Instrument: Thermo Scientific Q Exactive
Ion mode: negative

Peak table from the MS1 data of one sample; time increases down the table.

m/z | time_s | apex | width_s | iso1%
269.212 | 708 | 4.7e4 | 133 | -
243.973 | 708 | 3.7e4 | 8 | -
141.070 | 709 | 9.2e4 | 38 | -
331.097 | 709 | 6.4e4 | 10 | -
461.149 | 709 | 5.5e4 | 13 | -
167.997 | 709 | 4.9e4 | 14 | -
305.023 | 709 | 4.8e4 | 13 | -
181.054 | 709 | 3.6e4 | 54 | -
262.123 | 711 | 1.2e5 | 10 | -
130.060 | 711 | 1.2e5 | 8 | -
109.041 | 711 | 1.2e5 | 36 | -
107.036 | 711 | 7.6e4 | 10 | -
148.953 | 711 | 5.6e4 | 58 | -
243.082 | 711 | 4.1e4 | 32 | -
152.047 | 711 | 4.0e4 | 47 | -
379.064 | 711 | 4.0e4 | 11 | -
105.046 | 711 | 3.6e4 | 26 | -
289.050 | 712 | 2.4e5 | 38 | -
322.145 | 712 | 7.9e4 | 10 | -
186.104 | 712 | 5.5e4 | 69 | -
283.998 | 712 | 4.7e4 | 13 | -
131.084 | 712 | 3.9e4 | 37 | -
227.087 | 714 | 3.1e5 | 281 | -
379.379 | 714 | 8.5e4 | 10 | -
288.054 | 714 | 6.6e4 | 11 | -
116.972 | 714 | 6.3e4 | 16 | -
136.017 | 714 | 4.2e4 | 22 | -
197.020 | 714 | 4.1e4 | 103 | -
244.114 | 715 | 3.1e5 | 21 | -
140.964 | 715 | 8.9e4 | 28 | -
367.028 | 717 | 6.3e4 | 11 | -
95.010 | 717 | 5.2e4 | 26 | -
377.130 | 717 | 4.9e4 | 11 | -
326.050 | 717 | 3.7e4 | 11 | -
225.027 | 718 | 3.6e4 | 24 | -
101.061 | 719 | 3.8e5 | 246 | -
116.034 | 721 | 6.5e4 | 30 | -
120.987 | 721 | 4.3e4 | 19 | -
103.040 | 722 | 1.3e5 | 7 | -
130.135 | 724 | 8.6e4 | 22 | -
116.112 | 724 | 8.0e4 | 22 | -
94.005 | 724 | 7.1e4 | 69 | -
74.016 | 724 | 4.9e4 | 41 | -
160.025 | 727 | 5.1e4 | 15 | -
261.067 | 731 | 3.5e4 | 31 | -
141.071 | 733 | 8.9e4 | 22 | -
162.068 | 734 | 6.9e4 | 13 | -
95.010 | 734 | 5.9e4 | 21 | -
285.121 | 734 | 4.9e4 | 13 | -
96.977 | 735 | 1.4e5 | 77 | -
202.049 | 738 | 4.2e4 | 67 | -
123.989 | 740 | 5.6e4 | 62 | -
116.080 | 741 | 3.7e4 | 100 | -
115.051 | 746 | 1.9e5 | 10 | -
99.009 | 747 | 3.9e4 | 10 | -
182.989 | 750 | 4.1e4 | 47 | -
204.913 | 753 | 4.6e4 | 46 | -
130.041 | 755 | 6.4e4 | 9 | -
116.032 | 755 | 5.1e4 | 15 | -
188.939 | 756 | 1.7e5 | 46 | -
101.981 | 756 | 4.4e4 | 49 | -
112.937 | 756 | 4.2e4 | 9 | -
272.922 | 756 | 3.6e4 | 37 | -
100.986 | 759 | 1.0e5 | 59 | -
198.954 | 761 | 4.8e4 | 46 | -
228.932 | 762 | 2.0e5 | 43 | -
244.906 | 762 | 3.7e4 | 38 | -
162.960 | 764 | 2.8e5 | 49 | -
181.010 | 765 | 3.6e5 | 53 | -
206.950 | 765 | 3.5e4 | 43 | -
154.947 | 767 | 2.8e5 | 69 | -
204.971 | 767 | 2.7e5 | 47 | -
270.943 | 767 | 1.2e5 | 40 | -
223.020 | 767 | 1.1e5 | 70 | -
143.991 | 767 | 8.7e4 | 49 | -
286.974 | 767 | 8.0e4 | 41 | -
294.904 | 767 | 6.5e4 | 36 | -
144.975 | 767 | 6.5e4 | 47 | -
232.979 | 767 | 5.6e4 | 70 | -
328.985 | 767 | 5.0e4 | 52 | -
310.935 | 767 | 4.2e4 | 44 | -
256.996 | 767 | 4.1e4 | 34 | -
268.925 | 767 | 4.0e4 | 34 | -
220.945 | 767 | 3.8e4 | 37 | -
334.897 | 767 | 3.8e4 | 34 | -
280.957 | 767 | 3.5e4 | 38 | -
246.981 | 768 | 1.4e5 | 59 | -
173.957 | 770 | 4.5e4 | 67 | -
285.990 | 772 | 4.0e4 | 13 | -
246.042 | 774 | 8.8e4 | 16 | -
186.021 | 774 | 5.0e4 | 9 | -
304.039 | 774 | 3.7e4 | 14 | -
272.108 | 775 | 2.0e5 | 13 | -
245.997 | 775 | 1.0e5 | 14 | -
278.001 | 775 | 6.9e4 | 17 | -
162.020 | 775 | 4.7e4 | 184 | -
88.040 | 777 | 1.5e5 | 40 | -
305.079 | 777 | 1.1e5 | 13 | -
118.065 | 777 | 4.2e4 | 10 | -
350.123 | 777 | 3.9e4 | 13 | -
128.035 | 778 | 3.5e5 | 53 | 7
222.036 | 778 | 2.2e5 | 14 | -
102.056 | 778 | 2.2e5 | 11 | -
168.028 | 778 | 1.2e5 | 10 | -
303.055 | 778 | 8.6e4 | 11 | -
145.051 | 778 | 7.9e4 | 154 | -
341.094 | 778 | 5.7e4 | 10 | -
127.897 | 778 | 5.6e4 | 21 | -
176.010 | 778 | 5.4e4 | 11 | -
262.029 | 778 | 4.7e4 | 13 | -
249.016 | 778 | 3.9e4 | 13 | -
363.076 | 778 | 3.8e4 | 11 | -
202.033 | 780 | 1.6e5 | 16 | -
174.008 | 780 | 8.4e4 | 16 | -
309.068 | 780 | 5.9e4 | 9 | -
287.086 | 780 | 5.6e4 | 9 | -
175.061 | 780 | 4.2e4 | 19 | -
295.024 | 780 | 4.1e4 | 13 | -
275.056 | 780 | 3.8e4 | 10 | -
158.043 | 781 | 3.3e5 | 16 | -
196.994 | 781 | 1.4e5 | 70 | -
125.900 | 781 | 1.2e5 | 41 | -
180.051 | 781 | 9.5e4 | 11 | -
89.926 | 781 | 7.5e4 | 16 | -
282.057 | 781 | 7.1e4 | 13 | -
353.050 | 781 | 6.9e4 | 14 | -
400.132 | 781 | 6.7e4 | 9 | -
296.008 | 781 | 5.4e4 | 21 | -
292.016 | 783 | 3.1e5 | 11 | -
123.902 | 783 | 3.0e5 | 39 | -
281.073 | 783 | 2.0e5 | 13 | -
462.115 | 783 | 1.9e5 | 6 | -
294.013 | 783 | 1.8e5 | 18 | -
197.568 | 783 | 1.6e5 | 7 | 16
233.992 | 783 | 1.3e5 | 20 | -
293.029 | 783 | 1.1e5 | 11 | -
114.936 | 783 | 7.0e4 | 239 | -
218.006 | 783 | 7.0e4 | 87 | -
140.033 | 783 | 6.1e4 | 13 | -
422.114 | 783 | 5.2e4 | 10 | -
99.047 | 783 | 5.2e4 | 83 | -
220.061 | 783 | 4.4e4 | 6 | -
159.023 | 783 | 3.7e4 | 22 | -
235.954 | 784 | 1.4e5 | 19 | -
242.098 | 784 | 1.3e5 | 21 | -
125.899 | 784 | 1.1e5 | 37 | -
147.030 | 784 | 1.0e5 | 13 | -
235.987 | 784 | 6.3e4 | 20 | -
276.040 | 784 | 5.0e4 | 16 | -
155.071 | 784 | 4.9e4 | 324 | -
205.072 | 784 | 4.6e4 | 37 | -
192.911 | 785 | 3.2e5 | 7 | -
118.041 | 785 | 3.0e5 | 135 | -
538.100 | 785 | 2.8e5 | 4 | -
285.002 | 785 | 2.1e5 | 9 | -
138.971 | 785 | 1.1e5 | 11 | -
216.019 | 785 | 8.9e4 | 23 | -
100.926 | 785 | 8.4e4 | 24 | -
203.056 | 785 | 8.4e4 | 8 | -
248.973 | 785 | 6.6e4 | 146 | -
221.067 | 785 | 3.9e4 | 72 | -
245.097 | 787 | 1.9e5 | 39 | -
114.020 | 787 | 7.0e4 | 100 | -
271.938 | 787 | 5.0e4 | 7 | -
147.946 | 787 | 4.1e4 | 37 | -
178.963 | 788 | 4.1e5 | 10 | -
196.932 | 788 | 3.6e5 | 6 | -
79.957 | 788 | 3.3e5 | 7 | -
314.877 | 788 | 2.2e5 | 7 | -
218.905 | 788 | 1.9e5 | 8 | -
118.091 | 788 | 1.8e5 | 8 | -
492.879 | 788 | 1.7e5 | 7 | -
158.939 | 788 | 1.0e5 | 21 | -
528.950 | 788 | 9.6e4 | 7 | -
116.969 | 788 | 6.9e4 | 20 | -
409.001 | 788 | 6.9e4 | 7 | -
143.916 | 788 | 6.6e4 | 18 | -
176.933 | 788 | 6.6e4 | 6 | -
330.842 | 788 | 6.5e4 | 6 | -
122.022 | 788 | 5.9e4 | 36 | -
254.949 | 788 | 5.9e4 | 8 | -
112.040 | 788 | 4.9e4 | 14 | -
196.073 | 788 | 4.6e4 | 267 | -
100.960 | 788 | 4.4e4 | 6 | -
152.918 | 788 | 4.1e4 | 10 | -
352.833 | 788 | 4.0e4 | 7 | -
120.057 | 788 | 3.7e4 | 131 | -
135.895 | 790 | 1.9e5 | 14 | -
197.885 | 790 | 1.9e5 | 8 | -
456.808 | 790 | 1.4e5 | 8 | -
175.937 | 790 | 1.1e5 | 7 | -
320.828 | 790 | 1.0e5 | 8 | -
156.927 | 790 | 9.7e4 | 7 | -
98.924 | 790 | 9.4e4 | 8 | -
612.829 | 790 | 8.1e4 | 7 | -
198.881 | 790 | 7.6e4 | 6 | -
318.827 | 790 | 7.6e4 | 8 | -
137.892 | 790 | 7.6e4 | 14 | -
95.952 | 790 | 7.3e4 | 10 | -
232.883 | 790 | 7.1e4 | 8 | -
576.757 | 790 | 7.1e4 | 6 | -
338.855 | 790 | 5.6e4 | 8 | -
130.034 | 790 | 5.5e4 | 170 | -
226.830 | 790 | 5.3e4 | 10 | -
116.044 | 790 | 4.8e4 | 110 | -
319.828 | 790 | 3.8e4 | 6 | -
76.012 | 790 | 3.6e4 | 79 | -
180.942 | 790 | 3.5e4 | 7 | -
270.925 | 791 | 2.7e5 | 10 | -
112.052 | 791 | 2.3e5 | 241 | -
283.044 | 791 | 1.8e5 | 8 | -
238.891 | 791 | 1.7e5 | 13 | -
358.841 | 791 | 1.4e5 | 10 | -
294.831 | 791 | 1.3e5 | 8 | -
253.914 | 791 | 9.8e4 | 6 | -
132.900 | 791 | 9.4e4 | 13 | -
314.829 | 791 | 8.7e4 | 7 | -
478.790 | 791 | 8.0e4 | 10 | -
317.828 | 791 | 8.0e4 | 6 | -
254.911 | 791 | 6.6e4 | 6 | -
316.827 | 791 | 5.4e4 | 6 | -
322.830 | 791 | 5.3e4 | 6 | -
312.973 | 791 | 4.3e4 | 7 | -
166.082 | 791 | 3.6e4 | 103 | -
196.903 | 792 | 2.5e5 | 11 | -
216.854 | 792 | 2.0e5 | 7 | -
88.988 | 792 | 1.9e5 | 14 | -
140.964 | 792 | 1.1e5 | 30 | -
98.025 | 792 | 9.8e4 | 324 | -
116.888 | 792 | 8.8e4 | 20 | -
218.942 | 792 | 8.4e4 | 8 | -
176.895 | 792 | 6.7e4 | 10 | -
177.903 | 792 | 5.4e4 | 14 | -
379.932 | 792 | 5.1e4 | 11 | -
173.009 | 792 | 4.9e4 | 9 | -
380.823 | 792 | 4.2e4 | 10 | -
217.976 | 794 | 3.6e5 | 6 | -
285.002 | 794 | 2.3e5 | 7 | -
173.986 | 794 | 2.3e5 | 6 | -
133.014 | 794 | 2.3e5 | 43 | -
155.976 | 794 | 2.0e5 | 4 | -
200.945 | 794 | 2.0e5 | 16 | -
273.883 | 794 | 1.9e5 | 9 | -
161.914 | 794 | 1.7e5 | 7 | -
100.934 | 794 | 1.6e5 | 6 | -
116.921 | 794 | 1.6e5 | 9 | -
260.873 | 794 | 1.5e5 | 10 | -
165.019 | 794 | 1.5e5 | 59 | -
166.015 | 794 | 1.5e5 | 29 | -
132.923 | 794 | 1.4e5 | 9 | -
196.904 | 794 | 1.3e5 | 14 | -
259.982 | 794 | 1.3e5 | 9 | -
237.953 | 794 | 8.5e4 | 14 | -
214.039 | 794 | 6.2e4 | 9 | -
175.025 | 794 | 6.1e4 | 6 | -
274.880 | 794 | 5.1e4 | 7 | -
189.040 | 794 | 4.9e4 | 14 | -
316.890 | 794 | 4.3e4 | 10 | -
145.014 | 794 | 4.0e4 | 26 | -
401.914 | 794 | 3.9e4 | 7 | -
173.045 | 794 | 3.6e4 | 23 | -
341.985 | 795 | 5.3e4 | 7 | -
401.023 | 795 | 5.2e4 | 7 | -
259.091 | 797 | 2.6e5 | 9 | 10
304.135 | 797 | 2.5e5 | 13 | -
292.016 | 797 | 1.4e5 | 19 | -
127.051 | 797 | 1.1e5 | 10 | -
130.040 | 797 | 8.1e4 | 37 | -
167.044 | 797 | 5.1e4 | 10 | -
173.082 | 797 | 4.9e4 | 116 | -
227.065 | 797 | 4.8e4 | 9 | -
103.040 | 798 | 2.2e5 | 304 | -
203.029 | 798 | 1.6e5 | 19 | -
222.036 | 798 | 8.9e4 | 13 | -
156.028 | 798 | 8.4e4 | 10 | -
126.031 | 798 | 7.4e4 | 132 | -
249.987 | 798 | 5.8e4 | 11 | -
195.089 | 798 | 5.4e4 | 9 | -
245.997 | 798 | 5.3e4 | 10 | -
286.102 | 798 | 3.8e4 | 7 | -
195.051 | 798 | 3.5e4 | 59 | -
221.053 | 800 | 6.7e4 | 20 | -
334.178 | 800 | 4.8e4 | 9 | -
115.004 | 800 | 4.4e4 | 54 | -
123.989 | 800 | 3.5e4 | 40 | -
129.019 | 801 | 5.7e4 | 50 | -
129.050 | 802 | 4.1e4 | 126 | -
289.040 | 802 | 3.7e4 | 13 | -
159.023 | 802 | 3.7e4 | 37 | -
245.076 | 804 | 4.1e5 | 17 | 8
290.119 | 804 | 3.5e5 | 14 | -
141.071 | 804 | 1.1e5 | 21 | -
223.985 | 804 | 1.0e5 | 16 | -
130.135 | 804 | 8.2e4 | 39 | -
122.025 | 804 | 7.1e4 | 44 | -
116.112 | 804 | 6.0e4 | 62 | -
267.058 | 804 | 5.1e4 | 13 | -
245.967 | 804 | 5.0e4 | 19 | -
191.056 | 804 | 3.6e4 | 64 | -
186.038 | 805 | 4.1e5 | 20 | -
189.013 | 805 | 3.9e5 | 14 | -
208.020 | 805 | 1.6e5 | 20 | -
140.964 | 805 | 8.4e4 | 40 | -
188.018 | 805 | 7.8e4 | 23 | -
253.042 | 805 | 7.6e4 | 13 | -
236.971 | 805 | 7.1e4 | 100 | -
105.032 | 805 | 6.2e4 | 14 | -
166.036 | 805 | 5.6e4 | 14 | -
203.961 | 805 | 5.1e4 | 20 | -
248.013 | 805 | 4.7e4 | 20 | -
191.069 | 805 | 4.4e4 | 9 | -
130.051 | 805 | 4.3e4 | 114 | -
126.017 | 805 | 3.9e4 | 12 | -
112.999 | 805 | 3.6e4 | 136 | -
271.974 | 805 | 3.6e4 | 24 | -
278.001 | 807 | 3.5e5 | 46 | -
144.028 | 807 | 1.7e5 | 19 | -
106.040 | 807 | 8.4e4 | 16 | -
114.020 | 807 | 5.8e4 | 227 | -
268.042 | 807 | 5.3e4 | 19 | -
202.003 | 807 | 5.2e4 | 19 | -
159.993 | 807 | 4.5e4 | 16 | -
104.069 | 808 | 2.2e5 | 10 | -
275.024 | 808 | 5.3e4 | 14 | -
279.998 | 808 | 5.2e4 | 17 | -
214.049 | 810 | 2.6e5 | 7 | -
104.001 | 810 | 2.1e5 | 9 | -
234.976 | 810 | 1.8e5 | 123 | -
159.894 | 810 | 1.3e5 | 22 | -
231.982 | 810 | 1.0e5 | 22 | -
116.035 | 810 | 8.3e4 | 23 | -
161.894 | 810 | 7.9e4 | 23 | -
242.873 | 810 | 7.4e4 | 20 | -
144.067 | 810 | 4.5e4 | 97 | -
232.063 | 810 | 4.1e4 | 14 | -
108.029 | 810 | 3.6e4 | 78 | -
279.000 | 810 | 3.6e4 | 13 | -
160.893 | 811 | 1.5e5 | 22 | -
237.871 | 811 | 1.4e5 | 20 | -
239.872 | 811 | 7.0e4 | 33 | -
145.070 | 811 | 3.6e4 | 54 | -
316.117 | 812 | 3.2e5 | 7 | 11
132.982 | 812 | 2.5e5 | 84 | -
162.893 | 812 | 2.1e5 | 37 | -
240.871 | 812 | 2.1e5 | 19 | -
90.971 | 812 | 1.8e5 | 52 | -
242.080 | 812 | 1.6e5 | 7 | -
238.870 | 812 | 1.4e5 | 22 | -
156.895 | 812 | 1.3e5 | 20 | -
234.872 | 812 | 1.3e5 | 20 | -
300.193 | 812 | 1.2e5 | 17 | -
171.006 | 812 | 5.2e4 | 10 | -
118.092 | 812 | 4.0e4 | 32 | -
164.895 | 814 | 8.3e4 | 23 | -
158.893 | 814 | 8.1e4 | 26 | -
236.871 | 814 | 7.7e4 | 33 | -
159.971 | 814 | 6.5e4 | 20 | -
159.086 | 814 | 5.5e4 | 75 | -
346.056 | 814 | 5.1e4 | 16 | -
226.103 | 814 | 5.0e4 | 145 | -
202.029 | 814 | 3.8e4 | 62 | -
118.927 | 815 | 2.3e5 | 14 | -
196.905 | 815 | 1.1e5 | 13 | -
314.931 | 815 | 9.3e4 | 36 | 23
194.819 | 815 | 7.9e4 | 23 | -
194.992 | 815 | 7.7e4 | 14 | -
185.082 | 815 | 5.6e4 | 283 | -
350.861 | 815 | 4.3e4 | 22 | -
270.889 | 815 | 4.0e4 | 19 | -
234.958 | 815 | 3.7e4 | 22 | -
97.931 | 815 | 3.5e4 | 16 | -
161.914 | 817 | 3.9e4 | 20 | -
407.090 | 818 | 1.7e5 | 11 | -
102.020 | 818 | 4.8e4 | 81 | -
130.135 | 820 | 7.1e4 | 43 | -
116.112 | 820 | 5.1e4 | 46 | -
141.071 | 821 | 9.2e4 | 32 | -
194.993 | 821 | 6.5e4 | 23 | -
132.030 | 821 | 4.4e4 | 39 | -
359.125 | 821 | 4.1e4 | 27 | -
215.010 | 823 | 4.6e4 | 128 | -
280.043 | 825 | 4.5e4 | 17 | -
278.982 | 828 | 2.7e5 | 7 | -
354.958 | 828 | 1.7e5 | 19 | -
300.991 | 828 | 1.4e5 | 30 | -
343.002 | 828 | 1.0e5 | 30 | -
501.023 | 828 | 8.4e4 | 13 | -
356.953 | 828 | 7.7e4 | 22 | -
523.004 | 828 | 7.3e4 | 14 | -
94.951 | 828 | 7.0e4 | 14 | -
366.963 | 828 | 6.4e4 | 33 | -
116.970 | 828 | 3.7e4 | 12 | -
161.046 | 830 | 4.2e5 | 9 | 6
87.009 | 830 | 2.3e5 | 208 | -
284.099 | 830 | 1.6e5 | 9 | -
215.033 | 830 | 1.1e5 | 9 | -
125.024 | 830 | 9.0e4 | 10 | -
298.115 | 830 | 8.5e4 | 9 | -
99.009 | 830 | 8.2e4 | 19 | -
286.177 | 830 | 7.2e4 | 12 | -
